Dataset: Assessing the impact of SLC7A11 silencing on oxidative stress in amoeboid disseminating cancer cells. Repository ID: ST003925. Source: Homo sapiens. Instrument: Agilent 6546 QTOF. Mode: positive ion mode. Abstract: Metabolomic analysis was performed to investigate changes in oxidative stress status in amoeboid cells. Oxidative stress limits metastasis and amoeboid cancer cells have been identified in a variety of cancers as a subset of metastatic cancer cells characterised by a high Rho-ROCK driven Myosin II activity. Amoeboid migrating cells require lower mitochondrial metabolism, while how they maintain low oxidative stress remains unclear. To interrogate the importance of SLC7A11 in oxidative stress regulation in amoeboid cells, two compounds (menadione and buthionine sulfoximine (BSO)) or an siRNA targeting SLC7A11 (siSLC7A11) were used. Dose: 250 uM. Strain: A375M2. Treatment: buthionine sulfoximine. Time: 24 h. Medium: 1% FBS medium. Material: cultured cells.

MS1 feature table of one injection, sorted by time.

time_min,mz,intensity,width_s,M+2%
18.53,621.372,5.1e3,101,-
18.53,289.178,4.9e3,5,-
18.53,851.551,4.6e3,11,-
18.53,764.495,4.5e3,9,-
18.54,832.004,1.3e4,33,-
18.54,209.153,1.1e4,7,-
18.54,854.020,1.1e4,16,-
18.54,791.459,8.9e3,32,-
18.54,878.507,7.1e3,29,-
18.54,798.442,6.8e3,24,-
18.54,400.340,6.5e3,8,-
18.54,295.189,6.5e3,5,-
18.56,809.991,1.5e4,30,-
18.56,754.423,7.7e3,8,-
18.56,359.198,7.6e3,6,-
18.56,808.518,5.8e3,23,-
18.56,776.436,5.5e3,18,-
18.56,381.179,4.8e3,4,-
18.56,874.058,4.4e3,14,-
18.58,372.345,1.0e4,5,-
18.58,854.518,8.7e3,32,-
18.58,426.355,6.3e3,5,-
18.58,237.147,5.1e3,6,-
18.59,251.236,2.2e4,30,-
18.59,834.482,1.6e4,20,-
18.59,282.278,1.1e4,22,-
18.59,820.961,5.7e3,9,-
18.59,873.545,4.6e3,5,-
18.61,785.501,1.4e4,31,-
18.61,766.969,8.4e3,28,-
18.61,830.028,7.7e3,30,-
18.61,764.489,5.9e3,31,-
18.61,223.110,5.8e3,6,-
18.61,114.091,4.6e3,55,-
18.61,340.187,4.4e3,4,-
18.63,604.377,1.4e4,5,17
18.63,609.332,1.0e4,6,-
18.63,502.290,5.2e3,4,-
18.63,833.008,5.0e3,17,-
18.64,812.469,1.8e4,28,-
